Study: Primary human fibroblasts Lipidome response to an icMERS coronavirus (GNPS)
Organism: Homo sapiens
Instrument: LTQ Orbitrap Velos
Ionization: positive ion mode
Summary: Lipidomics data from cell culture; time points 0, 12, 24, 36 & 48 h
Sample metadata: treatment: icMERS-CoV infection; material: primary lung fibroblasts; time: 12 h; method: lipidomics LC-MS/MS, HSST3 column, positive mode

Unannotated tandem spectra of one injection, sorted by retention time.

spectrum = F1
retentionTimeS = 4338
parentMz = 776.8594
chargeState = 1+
| Product m/z | Relative intensity |
| ---: | ---: |
| 169.1594 | 150 |
| 184.0767 | 145 |
| 197.2113 | 141 |
| 211.2537 | 135 |
| 300.3571 | 148 |
| 385.3818 | 140 |
| 392.4452 | 404 |
| 520.7302 | 225 |
| 716.7570 | 183 |
| 718.7814 | 128 |
| 741.8839 | 143 |
| 758.4375 | 1004 |
| 759.2063 | 2725 |
| 759.9731 | 10000 |
END

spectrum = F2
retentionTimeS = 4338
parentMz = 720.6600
| Product m/z | Relative intensity |
| ---: | ---: |
| 184.0834 | 341 |
| 351.3317 | 1000 |
| 352.3661 | 463 |
| 353.3094 | 1204 |
| 369.3837 | 4333 |
| 370.4038 | 10000 |
| 371.4077 | 5796 |
| 579.7401 | 335 |
| 660.8817 | 517 |
| 662.5449 | 432 |
| 685.0227 | 317 |
| 701.9030 | 563 |
| 702.9409 | 3154 |
| 703.8439 | 5566 |
END

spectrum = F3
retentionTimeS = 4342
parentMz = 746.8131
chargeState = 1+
| Product m/z | Relative intensity |
| ---: | ---: |
| 184.1416 | 1981 |
| 369.3965 | 604 |
| 370.4314 | 930 |
| 371.4566 | 447 |
| 547.3615 | 571 |
| 605.6731 | 5521 |
| 686.7806 | 614 |
| 687.6805 | 489 |
| 711.0999 | 514 |
| 711.8833 | 1530 |
| 714.9031 | 499 |
| 715.9613 | 433 |
| 728.8861 | 6596 |
| 729.8696 | 10000 |
END

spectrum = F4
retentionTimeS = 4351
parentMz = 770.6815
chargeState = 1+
| Product m/z | Relative intensity |
| ---: | ---: |
| 369.3768 | 10000 |
| 370.1299 | 253 |
| 629.6107 | 1188 |
| 637.8112 | 2019 |
| 638.8518 | 6616 |
| 639.8820 | 5879 |
| 640.6306 | 244 |
| 710.7335 | 257 |
| 712.9305 | 389 |
| 715.0248 | 154 |
| 727.2739 | 166 |
| 751.9459 | 1019 |
| 752.8696 | 1844 |
| 753.7954 | 3418 |
END

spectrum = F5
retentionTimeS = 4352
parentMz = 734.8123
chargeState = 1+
| Product m/z | Relative intensity |
| ---: | ---: |
| 184.1298 | 475 |
| 197.1150 | 102 |
| 674.7743 | 119 |
| 676.6350 | 101 |
| 699.9684 | 126 |
| 716.2122 | 444 |
| 717.0867 | 1967 |
| 717.9100 | 10000 |
| 718.6791 | 268 |
END

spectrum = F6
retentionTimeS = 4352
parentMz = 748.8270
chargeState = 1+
| Product m/z | Relative intensity |
| ---: | ---: |
| 184.1875 | 359 |
| 300.3569 | 923 |
| 364.3381 | 683 |
| 380.6824 | 218 |
| 381.3405 | 10000 |
| 382.2124 | 456 |
| 385.3928 | 218 |
| 607.7841 | 279 |
| 688.9904 | 209 |
| 690.6840 | 180 |
| 713.8335 | 329 |
| 717.0028 | 279 |
| 730.9370 | 3866 |
| 731.9159 | 5974 |
END

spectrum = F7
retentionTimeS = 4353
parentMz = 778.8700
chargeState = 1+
| Product m/z | Relative intensity |
| ---: | ---: |
| 387.3542 | 237 |
| 392.3392 | 477 |
| 408.3906 | 146 |
| 409.4232 | 257 |
| 410.4397 | 174 |
| 718.6656 | 131 |
| 742.9170 | 142 |
| 743.8022 | 1138 |
| 759.4839 | 190 |
| 760.2631 | 564 |
| 761.0802 | 2732 |
| 761.9261 | 10000 |
END

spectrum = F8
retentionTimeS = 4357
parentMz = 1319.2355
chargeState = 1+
| Product m/z | Relative intensity |
| ---: | ---: |
| 608.1331 | 1047 |
| 680.7164 | 2330 |
| 695.7523 | 1289 |
| 708.7821 | 10000 |
| 710.1108 | 2038 |
| 710.9314 | 1180 |
| 736.7485 | 8281 |
| 992.4047 | 1417 |
| 1245.4059 | 1377 |
| 1259.4321 | 2223 |
| 1274.3182 | 1388 |
| 1300.8512 | 2846 |
| 1301.6154 | 8438 |
| 1302.3933 | 1068 |
END

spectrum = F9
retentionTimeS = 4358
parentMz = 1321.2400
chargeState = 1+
| Product m/z | Relative intensity |
| ---: | ---: |
| 681.6184 | 1031 |
| 693.8088 | 1104 |
| 694.7865 | 7114 |
| 708.8842 | 2444 |
| 710.7505 | 1101 |
| 736.8342 | 1201 |
| 737.7221 | 1694 |
| 738.7649 | 1133 |
| 1261.1802 | 1624 |
| 1275.4740 | 1265 |
| 1286.7073 | 1158 |
| 1292.0112 | 1049 |
| 1303.3877 | 10000 |
| 1304.4399 | 2822 |
END

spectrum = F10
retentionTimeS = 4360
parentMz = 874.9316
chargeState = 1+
| Product m/z | Relative intensity |
| ---: | ---: |
| 551.6088 | 177 |
| 575.6221 | 505 |
| 577.7197 | 328 |
| 601.5660 | 591 |
| 603.7678 | 188 |
| 689.8898 | 186 |
| 801.0688 | 546 |
| 822.0366 | 983 |
| 840.0178 | 10000 |
| 840.7242 | 311 |
| 843.0640 | 159 |
| 856.1469 | 190 |
| 857.1172 | 2399 |
| 858.0372 | 2903 |
END

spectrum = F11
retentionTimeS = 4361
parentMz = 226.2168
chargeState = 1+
| Product m/z | Relative intensity |
| ---: | ---: |
| 86.1019 | 10000 |
| 100.1346 | 8521 |
| 123.1264 | 3484 |
| 127.1628 | 737 |
| 141.1199 | 8281 |
| 150.1127 | 6196 |
| 155.1820 | 834 |
| 168.2023 | 1658 |
| 169.1356 | 1506 |
| 184.1732 | 2141 |
| 191.1335 | 708 |
| 192.1631 | 842 |
| 208.1762 | 6763 |
| 209.2321 | 3096 |
END

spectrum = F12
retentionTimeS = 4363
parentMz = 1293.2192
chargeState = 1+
| Product m/z | Relative intensity |
| ---: | ---: |
| 429.3447 | 1346 |
| 666.8022 | 1261 |
| 710.4734 | 4678 |
| 737.7810 | 1152 |
| 885.0654 | 1285 |
| 947.8131 | 1384 |
| 1041.8586 | 4577 |
| 1059.4271 | 1201 |
| 1150.4188 | 1173 |
| 1173.6681 | 1128 |
| 1219.1707 | 1570 |
| 1233.6807 | 1222 |
| 1261.3595 | 1330 |
| 1275.5763 | 10000 |
END

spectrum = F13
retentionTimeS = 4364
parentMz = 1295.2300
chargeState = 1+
| Product m/z | Relative intensity |
| ---: | ---: |
| 666.8241 | 2245 |
| 708.7749 | 2359 |
| 1042.0565 | 5046 |
| 1043.0187 | 10000 |
| 1043.9337 | 6273 |
| 1081.9851 | 2558 |
| 1135.8914 | 2956 |
| 1175.4301 | 2571 |
| 1239.2112 | 2749 |
| 1251.9154 | 2513 |
| 1259.4948 | 2238 |
| 1265.1355 | 2706 |
| 1277.4338 | 8627 |
| 1278.3357 | 4579 |
END

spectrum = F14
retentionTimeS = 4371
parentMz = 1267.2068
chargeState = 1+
| Product m/z | Relative intensity |
| ---: | ---: |
| 638.7397 | 2886 |
| 640.6393 | 1330 |
| 680.6914 | 2172 |
| 1014.8877 | 2496 |
| 1167.7451 | 1807 |
| 1173.6738 | 2197 |
| 1205.2913 | 1572 |
| 1207.4075 | 3894 |
| 1208.3071 | 1913 |
| 1221.4165 | 1536 |
| 1237.1138 | 1322 |
| 1248.5400 | 1322 |
| 1249.4813 | 10000 |
| 1250.4597 | 1538 |
END

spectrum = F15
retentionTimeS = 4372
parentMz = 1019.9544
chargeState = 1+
| Product m/z | Relative intensity |
| ---: | ---: |
| 369.3367 | 10000 |
| 649.6732 | 1730 |
| 651.7225 | 4949 |
| 663.7004 | 1223 |
| 689.7617 | 2145 |
| 697.8121 | 1388 |
| 703.7802 | 1476 |
| 717.8651 | 871 |
| 723.7390 | 1248 |
| 731.7396 | 2192 |
| 737.7850 | 4523 |
| 743.8499 | 1193 |
| 757.7939 | 1302 |
| 1002.1676 | 4154 |
END

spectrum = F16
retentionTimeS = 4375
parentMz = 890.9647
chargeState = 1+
| Product m/z | Relative intensity |
| ---: | ---: |
| 95.0857 | 548 |
| 97.1011 | 368 |
| 123.1172 | 577 |
| 184.0739 | 543 |
| 217.1227 | 533 |
| 295.3011 | 493 |
| 296.3072 | 371 |
| 323.3308 | 561 |
| 324.3375 | 620 |
| 513.3663 | 379 |
| 591.5327 | 475 |
| 819.9016 | 488 |
| 872.9647 | 858 |
| 890.9761 | 10000 |
END

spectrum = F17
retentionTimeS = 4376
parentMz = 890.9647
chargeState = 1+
| Product m/z | Relative intensity |
| ---: | ---: |
| 589.6702 | 302 |
| 591.7599 | 892 |
| 603.6559 | 397 |
| 605.8147 | 645 |
| 606.8594 | 345 |
| 815.0531 | 463 |
| 816.0083 | 334 |
| 830.8163 | 277 |
| 838.1530 | 1548 |
| 855.3895 | 421 |
| 856.1184 | 4707 |
| 873.0121 | 4524 |
| 874.0507 | 10000 |
| 874.7494 | 463 |
END

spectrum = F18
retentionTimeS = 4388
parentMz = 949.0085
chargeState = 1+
| Product m/z | Relative intensity |
| ---: | ---: |
| 549.5721 | 2734 |
| 563.6073 | 2651 |
| 577.6219 | 1687 |
| 647.7244 | 3818 |
| 649.6854 | 5698 |
| 661.6591 | 1556 |
| 663.7663 | 2932 |
| 675.7568 | 6284 |
| 677.7623 | 10000 |
| 689.7516 | 2347 |
| 691.8126 | 1022 |
| 703.7966 | 1215 |
| 931.1128 | 1102 |
| 932.0880 | 1730 |
END

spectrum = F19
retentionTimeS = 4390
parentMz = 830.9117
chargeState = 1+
| Product m/z | Relative intensity |
| ---: | ---: |
| 184.0391 | 878 |
| 340.3881 | 704 |
| 452.5360 | 545 |
| 689.7959 | 1454 |
| 733.0295 | 3044 |
| 770.6897 | 691 |
| 772.9647 | 1584 |
| 774.9885 | 780 |
| 789.0424 | 974 |
| 794.9421 | 1052 |
| 795.9880 | 4547 |
| 799.0557 | 613 |
| 812.9694 | 8548 |
| 814.0393 | 10000 |
END

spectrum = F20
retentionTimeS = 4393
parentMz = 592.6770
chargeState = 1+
| Product m/z | Relative intensity |
| ---: | ---: |
| 310.3111 | 73 |
| 592.6760 | 10000 |
END

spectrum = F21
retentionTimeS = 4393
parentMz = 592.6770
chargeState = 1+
| Product m/z | Relative intensity |
| ---: | ---: |
| 592.1896 | 3516 |
| 592.8935 | 10000 |
END

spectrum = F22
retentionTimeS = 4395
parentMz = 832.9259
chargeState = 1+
| Product m/z | Relative intensity |
| ---: | ---: |
| 355.1323 | 992 |
| 356.2853 | 497 |
| 520.7188 | 979 |
| 576.7980 | 1451 |
| 580.6343 | 492 |
| 590.8491 | 1163 |
| 797.9972 | 924 |
| 801.0298 | 455 |
| 815.0499 | 9008 |
| 816.0573 | 10000 |
END

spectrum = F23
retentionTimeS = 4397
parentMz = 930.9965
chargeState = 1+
| Product m/z | Relative intensity |
| ---: | ---: |
| 603.7262 | 1029 |
| 605.7659 | 530 |
| 631.7865 | 1832 |
| 659.8256 | 619 |
| 871.3268 | 852 |
| 875.1996 | 603 |
| 878.1384 | 920 |
| 895.1556 | 960 |
| 896.1152 | 5770 |
| 897.0778 | 580 |
| 899.1627 | 1241 |
| 912.4363 | 1406 |
| 913.1666 | 7463 |
| 914.2053 | 10000 |
END

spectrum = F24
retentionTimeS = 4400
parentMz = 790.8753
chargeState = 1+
| Product m/z | Relative intensity |
| ---: | ---: |
| 184.1413 | 279 |
| 426.4907 | 247 |
| 507.8380 | 273 |
| 534.6971 | 1276 |
| 535.8038 | 578 |
| 591.3920 | 235 |
| 605.7021 | 1632 |
| 730.8710 | 257 |
| 746.9133 | 235 |
| 754.8965 | 389 |
| 755.9399 | 373 |
| 772.0995 | 800 |
| 772.9949 | 5149 |
| 773.9509 | 10000 |
END

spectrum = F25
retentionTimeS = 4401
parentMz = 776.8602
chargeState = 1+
| Product m/z | Relative intensity |
| ---: | ---: |
| 272.2787 | 893 |
| 282.3152 | 299 |
| 296.3435 | 330 |
| 300.3290 | 2717 |
| 301.2574 | 246 |
| 392.3455 | 278 |
| 409.4159 | 723 |
| 716.7874 | 146 |
| 757.9630 | 163 |
| 759.0490 | 3663 |
| 759.9690 | 10000 |
END

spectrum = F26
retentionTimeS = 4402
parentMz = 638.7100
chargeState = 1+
| Product m/z | Relative intensity |
| ---: | ---: |
| 619.9651 | 10000 |
| 620.9560 | 2039 |
END

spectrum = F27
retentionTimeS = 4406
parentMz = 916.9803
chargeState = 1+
| Product m/z | Relative intensity |
| ---: | ---: |
| 323.3836 | 387 |
| 538.7008 | 141 |
| 594.8830 | 588 |
| 650.8472 | 362 |
| 824.1281 | 167 |
| 843.1608 | 325 |
| 856.9662 | 126 |
| 859.0841 | 142 |
| 864.1915 | 1119 |
| 881.0214 | 398 |
| 882.1028 | 10000 |
| 898.2322 | 249 |
| 899.1515 | 1909 |
| 900.0946 | 3162 |
END

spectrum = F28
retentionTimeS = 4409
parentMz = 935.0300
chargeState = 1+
| Product m/z | Relative intensity |
| ---: | ---: |
| 579.6985 | 137 |
| 605.7308 | 202 |
| 633.7803 | 259 |
| 635.7655 | 327 |
| 661.7343 | 544 |
| 663.7531 | 253 |
| 877.0616 | 140 |
| 880.0034 | 231 |
| 882.1573 | 148 |
| 899.1346 | 1012 |
| 900.1785 | 1326 |
| 916.0143 | 236 |
| 917.1302 | 10000 |
| 918.1478 | 1631 |
END

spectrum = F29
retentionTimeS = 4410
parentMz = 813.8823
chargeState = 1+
| Product m/z | Relative intensity |
| ---: | ---: |
| 561.6956 | 954 |
| 575.7340 | 1023 |
| 589.7657 | 1466 |
| 631.7913 | 1063 |
| 645.8912 | 1157 |
| 659.8301 | 981 |
| 673.8105 | 1049 |
| 687.8981 | 1111 |
| 701.8960 | 1040 |
| 715.8604 | 1016 |
| 729.9020 | 1328 |
| 743.8533 | 1180 |
| 757.8339 | 1268 |
| 795.9623 | 10000 |
END

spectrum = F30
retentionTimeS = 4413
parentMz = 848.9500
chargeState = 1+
| Product m/z | Relative intensity |
| ---: | ---: |
| 534.8723 | 906 |
| 535.8815 | 1630 |
| 590.9446 | 1567 |
| 591.9385 | 3856 |
| 830.2887 | 10000 |
| 831.3381 | 670 |
END

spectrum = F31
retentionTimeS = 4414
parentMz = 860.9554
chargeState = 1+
| Product m/z | Relative intensity |
| ---: | ---: |
| 183.1141 | 177 |
| 197.1576 | 229 |
| 578.7280 | 150 |
| 604.7369 | 178 |
| 608.5658 | 288 |
| 650.9545 | 280 |
| 800.9192 | 236 |
| 803.0317 | 157 |
| 815.1627 | 164 |
| 826.0272 | 171 |
| 830.9889 | 143 |
| 842.3313 | 720 |
| 843.1554 | 3406 |
| 844.0126 | 10000 |
END

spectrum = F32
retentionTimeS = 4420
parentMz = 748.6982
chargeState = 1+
| Product m/z | Relative intensity |
| ---: | ---: |
| 95.0855 | 333 |
| 97.1011 | 309 |
| 105.0700 | 346 |
| 109.1012 | 471 |
| 123.1170 | 443 |
| 125.0004 | 648 |
| 184.0733 | 10000 |
| 185.0772 | 423 |
| 296.3288 | 268 |
| 300.3264 | 473 |
| 338.3801 | 369 |
| 408.4182 | 262 |
| 663.0093 | 267 |
| 730.8222 | 280 |
END

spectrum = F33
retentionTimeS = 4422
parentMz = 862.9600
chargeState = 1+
| Product m/z | Relative intensity |
| ---: | ---: |
| 550.6755 | 169 |
| 563.5115 | 371 |
| 577.8891 | 172 |
| 578.8112 | 332 |
| 591.8430 | 149 |
| 606.9061 | 208 |
| 624.8597 | 216 |
| 802.6653 | 246 |
| 803.4983 | 211 |
| 804.7546 | 159 |
| 827.9135 | 217 |
| 844.2631 | 1448 |
| 845.2717 | 5290 |
| 846.0817 | 10000 |
END

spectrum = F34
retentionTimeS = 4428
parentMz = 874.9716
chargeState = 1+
| Product m/z | Relative intensity |
| ---: | ---: |
| 519.6959 | 463 |
| 575.6408 | 1149 |
| 577.7452 | 749 |
| 590.8627 | 387 |
| 601.7422 | 634 |
| 603.7281 | 387 |
| 815.0599 | 736 |
| 833.1237 | 446 |
| 839.2213 | 500 |
| 840.0590 | 1811 |
| 843.0391 | 398 |
| 856.0007 | 528 |
| 857.0729 | 5098 |
| 858.0275 | 10000 |
END

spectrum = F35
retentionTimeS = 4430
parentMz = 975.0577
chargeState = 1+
| Product m/z | Relative intensity |
| ---: | ---: |
| 592.7222 | 309 |
| 651.7982 | 402 |
| 675.8638 | 399 |
| 898.9877 | 333 |
| 900.0452 | 416 |
| 902.0405 | 299 |
| 915.1416 | 411 |
| 916.1490 | 317 |
| 917.0881 | 327 |
| 922.1598 | 2095 |
| 939.3820 | 461 |
| 940.1857 | 7744 |
| 957.0726 | 4878 |
| 958.1560 | 10000 |
END

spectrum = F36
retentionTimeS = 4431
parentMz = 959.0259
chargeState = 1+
| Product m/z | Relative intensity |
| ---: | ---: |
| 866.0970 | 102 |
| 885.2052 | 368 |
| 898.9832 | 175 |
| 901.1147 | 103 |
| 906.0836 | 1170 |
| 924.1141 | 10000 |
| 925.0416 | 122 |
| 927.0118 | 126 |
| 941.0430 | 1418 |
| 942.1210 | 3450 |
END

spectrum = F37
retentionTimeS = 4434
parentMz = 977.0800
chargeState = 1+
| Product m/z | Relative intensity |
| ---: | ---: |
| 675.6917 | 113 |
| 677.6876 | 171 |
| 703.8103 | 205 |
| 705.8715 | 197 |
| 916.9603 | 155 |
| 921.9386 | 213 |
| 924.2369 | 135 |
| 941.2189 | 1063 |
| 942.2053 | 995 |
| 959.1516 | 10000 |
| 960.2087 | 800 |
END

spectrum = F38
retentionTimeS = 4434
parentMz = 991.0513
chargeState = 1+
| Product m/z | Relative intensity |
| ---: | ---: |
| 95.0857 | 9686 |
| 97.1014 | 10000 |
| 109.1006 | 9876 |
| 115.9462 | 4859 |
| 121.1008 | 6109 |
| 145.0510 | 5376 |
| 160.9237 | 4617 |
| 294.0861 | 5622 |
| 316.2040 | 5658 |
| 363.7462 | 6345 |
| 428.9620 | 5501 |
| 894.6020 | 5000 |
| 947.9142 | 6580 |
| 972.9954 | 8678 |
END

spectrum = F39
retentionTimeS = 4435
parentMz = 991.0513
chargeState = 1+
| Product m/z | Relative intensity |
| ---: | ---: |
| 577.5952 | 7539 |
| 578.3940 | 533 |
| 579.6484 | 1083 |
| 605.6488 | 4250 |
| 661.7896 | 352 |
| 689.7554 | 5742 |
| 691.7536 | 10000 |
| 692.4764 | 293 |
| 705.8187 | 427 |
| 717.7749 | 6836 |
| 719.8190 | 1448 |
| 745.9442 | 295 |
| 973.2091 | 1427 |
| 974.0964 | 1853 |
END

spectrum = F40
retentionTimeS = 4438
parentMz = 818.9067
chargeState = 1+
| Product m/z | Relative intensity |
| ---: | ---: |
| 300.3561 | 332 |
| 506.7258 | 360 |
| 534.7732 | 313 |
| 562.7036 | 651 |
| 590.7473 | 200 |
| 633.8025 | 223 |
| 758.8192 | 194 |
| 800.4619 | 370 |
| 801.1766 | 3731 |
| 802.0039 | 10000 |
| 802.6989 | 423 |
END

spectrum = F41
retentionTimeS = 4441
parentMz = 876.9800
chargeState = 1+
| Product m/z | Relative intensity |
| ---: | ---: |
| 352.3947 | 385 |
| 562.6302 | 1449 |
| 563.6329 | 3200 |
| 564.6367 | 1005 |
| 590.6614 | 881 |
| 591.6647 | 2249 |
| 592.6680 | 748 |
| 618.6925 | 780 |
| 619.6962 | 2345 |
| 620.6996 | 879 |
| 647.7274 | 627 |
| 857.9634 | 2726 |
| 858.9659 | 1638 |
| 876.9759 | 10000 |
END

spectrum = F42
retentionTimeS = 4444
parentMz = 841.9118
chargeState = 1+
| Product m/z | Relative intensity |
| ---: | ---: |
| 491.6767 | 956 |
| 516.7177 | 1027 |
| 517.7021 | 838 |
| 519.7588 | 751 |
| 559.6561 | 1129 |
| 603.7947 | 875 |
| 617.7206 | 850 |
| 631.8251 | 733 |
| 673.8300 | 735 |
| 687.8790 | 987 |
| 758.0248 | 827 |
| 815.0568 | 1045 |
| 823.9955 | 10000 |
| 824.9868 | 972 |
END

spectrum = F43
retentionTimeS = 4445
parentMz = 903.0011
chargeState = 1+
| Product m/z | Relative intensity |
| ---: | ---: |
| 575.7816 | 220 |
| 577.6862 | 198 |
| 601.6677 | 316 |
| 603.7222 | 1152 |
| 843.1155 | 215 |
| 844.0817 | 206 |
| 844.9196 | 332 |
| 856.9957 | 215 |
| 867.0022 | 288 |
| 868.0927 | 322 |
| 871.0677 | 196 |
| 884.3271 | 917 |
| 885.2587 | 3733 |
| 886.0693 | 10000 |
END

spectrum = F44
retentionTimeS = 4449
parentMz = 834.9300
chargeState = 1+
| Product m/z | Relative intensity |
| ---: | ---: |
| 95.0858 | 705 |
| 106.9077 | 746 |
| 118.8739 | 523 |
| 133.8463 | 490 |
| 176.9196 | 476 |
| 184.0733 | 10000 |
| 300.8915 | 469 |
| 301.3283 | 584 |
| 457.9684 | 498 |
| 548.4667 | 623 |
| 799.1937 | 516 |
END

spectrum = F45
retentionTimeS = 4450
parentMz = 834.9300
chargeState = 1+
| Product m/z | Relative intensity |
| ---: | ---: |
| 355.1304 | 1977 |
| 356.3823 | 1393 |
| 357.1830 | 1033 |
| 534.7169 | 902 |
| 563.4283 | 859 |
| 635.5827 | 1437 |
| 680.9705 | 3302 |
| 771.5253 | 886 |
| 775.7255 | 869 |
| 776.8320 | 1350 |
| 799.8605 | 767 |
| 816.8529 | 8053 |
| 817.9442 | 10000 |
| 818.6890 | 1136 |
END

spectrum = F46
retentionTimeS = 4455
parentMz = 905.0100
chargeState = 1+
| Product m/z | Relative intensity |
| ---: | ---: |
| 549.0346 | 180 |
| 577.6439 | 132 |
| 603.6781 | 661 |
| 604.8236 | 248 |
| 605.7627 | 1031 |
| 621.0145 | 179 |
| 631.7754 | 215 |
| 845.0039 | 341 |
| 847.8812 | 161 |
| 869.9075 | 364 |
| 886.4718 | 1272 |
| 887.3328 | 3486 |
| 888.0586 | 10000 |
| 889.1040 | 145 |
END

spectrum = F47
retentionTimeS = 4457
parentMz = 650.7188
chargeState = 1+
| Product m/z | Relative intensity |
| ---: | ---: |
| 300.3729 | 1977 |
| 352.4092 | 778 |
| 357.2978 | 1644 |
| 450.6675 | 2234 |
| 478.7056 | 1194 |
| 492.7487 | 3192 |
| 520.7834 | 1181 |
| 562.8455 | 2711 |
| 592.3483 | 623 |
| 594.6788 | 1386 |
| 604.6965 | 442 |
| 615.6790 | 681 |
| 632.7728 | 10000 |
| 633.8093 | 4226 |
END

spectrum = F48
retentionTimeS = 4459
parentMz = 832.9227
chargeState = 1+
| Product m/z | Relative intensity |
| ---: | ---: |
| 281.0869 | 541 |
| 328.3818 | 545 |
| 355.0772 | 1416 |
| 356.2430 | 1169 |
| 521.7380 | 351 |
| 577.1907 | 307 |
| 744.2601 | 272 |
| 770.9357 | 379 |
| 774.9137 | 373 |
| 787.9048 | 352 |
| 797.7656 | 392 |
| 814.3713 | 434 |
| 815.0402 | 5863 |
| 816.0234 | 10000 |
END

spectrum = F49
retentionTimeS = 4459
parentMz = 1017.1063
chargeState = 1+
| Product m/z | Relative intensity |
| ---: | ---: |
| 101.0424 | 3633 |
| 140.0908 | 3569 |
| 146.8170 | 3833 |
| 156.9079 | 3542 |
| 217.1232 | 10000 |
| 253.7594 | 3354 |
| 299.9065 | 3627 |
| 313.3001 | 3512 |
| 405.8430 | 4324 |
| 409.3557 | 3474 |
| 465.3366 | 3470 |
| 512.8997 | 3571 |
| 599.9752 | 3539 |
| 934.1152 | 4371 |
END

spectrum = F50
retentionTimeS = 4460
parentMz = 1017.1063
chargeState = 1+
| Product m/z | Relative intensity |
| ---: | ---: |
| 689.8557 | 1929 |
| 717.7734 | 750 |
| 831.7406 | 760 |
| 942.9392 | 1002 |
| 946.8254 | 1112 |
| 957.1064 | 3192 |
| 964.2839 | 1414 |
| 971.2446 | 861 |
| 975.3823 | 1256 |
| 982.2585 | 4396 |
| 987.5608 | 1041 |
| 998.5273 | 2321 |
| 999.2817 | 7778 |
| 1000.1660 | 10000 |
END

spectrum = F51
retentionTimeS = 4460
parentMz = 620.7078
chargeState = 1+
| Product m/z | Relative intensity |
| ---: | ---: |
| 619.6953 | 1500 |
| 620.3572 | 52 |
| 620.4024 | 62 |
| 620.4501 | 70 |
| 620.4961 | 70 |
| 620.5427 | 69 |
| 620.7069 | 10000 |
| 620.8694 | 62 |
| 620.9177 | 79 |
| 620.9633 | 70 |
| 621.0104 | 65 |
| 621.0580 | 62 |
| 621.1038 | 53 |
END

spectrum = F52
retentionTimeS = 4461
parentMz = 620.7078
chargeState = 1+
| Product m/z | Relative intensity |
| ---: | ---: |
| 602.6827 | 10000 |
END

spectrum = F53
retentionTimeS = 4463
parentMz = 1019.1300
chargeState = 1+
| Product m/z | Relative intensity |
| ---: | ---: |
| 577.7261 | 460 |
| 605.7001 | 2603 |
| 633.7039 | 528 |
| 689.8704 | 309 |
| 691.9027 | 444 |
| 717.8146 | 2854 |
| 719.9177 | 2201 |
| 745.7640 | 793 |
| 960.0188 | 321 |
| 963.9382 | 497 |
| 983.3146 | 1039 |
| 984.1974 | 625 |
| 1001.2446 | 10000 |
| 1002.1592 | 1504 |
END

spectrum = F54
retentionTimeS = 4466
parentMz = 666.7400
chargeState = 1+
| Product m/z | Relative intensity |
| ---: | ---: |
| 648.0189 | 10000 |
| 649.0182 | 847 |
END

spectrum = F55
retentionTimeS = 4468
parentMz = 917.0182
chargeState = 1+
| Product m/z | Relative intensity |
| ---: | ---: |
| 561.7159 | 199 |
| 660.9049 | 201 |
| 819.1044 | 206 |
| 844.7781 | 186 |
| 855.7803 | 283 |
| 856.8993 | 673 |
| 880.8507 | 481 |
| 882.1104 | 1083 |
| 883.0762 | 281 |
| 885.0801 | 213 |
| 898.0289 | 427 |
| 899.0978 | 3901 |
| 900.1066 | 10000 |
| 908.5291 | 349 |
END

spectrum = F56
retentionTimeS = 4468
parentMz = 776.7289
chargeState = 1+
| Product m/z | Relative intensity |
| ---: | ---: |
| 95.0854 | 754 |
| 97.1019 | 514 |
| 184.0735 | 10000 |
| 185.0760 | 548 |
| 268.2984 | 963 |
| 272.2957 | 1672 |
| 282.3155 | 897 |
| 296.3304 | 900 |
| 300.3261 | 4378 |
| 385.2732 | 1469 |
| 492.5513 | 1192 |
| 520.5814 | 1091 |
| 758.8409 | 763 |
| 776.7379 | 1385 |
END

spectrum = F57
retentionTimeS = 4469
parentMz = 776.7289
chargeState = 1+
| Product m/z | Relative intensity |
| ---: | ---: |
| 272.3086 | 457 |
| 369.3210 | 4590 |
| 392.3711 | 2018 |
| 520.7086 | 1213 |
| 591.5474 | 1487 |
| 635.7024 | 468 |
| 716.7216 | 789 |
| 718.6453 | 629 |
| 721.0352 | 407 |
| 730.7897 | 559 |
| 740.6440 | 524 |
| 741.8921 | 751 |
| 758.7808 | 5500 |
| 759.8547 | 10000 |
END

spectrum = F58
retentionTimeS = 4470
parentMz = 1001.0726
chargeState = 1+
| Product m/z | Relative intensity |
| ---: | ---: |
| 106.9024 | 7098 |
| 155.0694 | 6805 |
| 171.1388 | 6284 |
| 184.0740 | 10000 |
| 399.0856 | 7121 |
| 419.0472 | 5856 |
| 427.2206 | 6558 |
| 494.9151 | 5907 |
| 538.5944 | 6586 |
| 579.9954 | 6172 |
| 587.6708 | 6944 |
| 596.7368 | 7163 |
| 652.8594 | 5888 |
| 989.7877 | 6442 |
END

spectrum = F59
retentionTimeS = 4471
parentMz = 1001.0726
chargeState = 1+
| Product m/z | Relative intensity |
| ---: | ---: |
| 538.6437 | 414 |
| 622.9419 | 371 |
| 749.1414 | 372 |
| 923.0601 | 379 |
| 927.1365 | 1443 |
| 939.0297 | 482 |
| 941.0909 | 744 |
| 948.2455 | 1101 |
| 955.2275 | 445 |
| 961.0154 | 392 |
| 965.0498 | 366 |
| 966.2440 | 10000 |
| 983.0549 | 6158 |
| 984.2025 | 4453 |
END

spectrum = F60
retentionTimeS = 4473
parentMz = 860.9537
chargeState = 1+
| Product m/z | Relative intensity |
| ---: | ---: |
| 97.1015 | 689 |
| 184.0739 | 1908 |
| 258.7253 | 387 |
| 292.0163 | 386 |
| 300.3267 | 2593 |
| 335.9826 | 340 |
| 356.3879 | 2661 |
| 407.7107 | 421 |
| 432.4326 | 411 |
| 590.6954 | 380 |
| 817.5312 | 387 |
| 842.9347 | 709 |
| 860.9597 | 10000 |
END
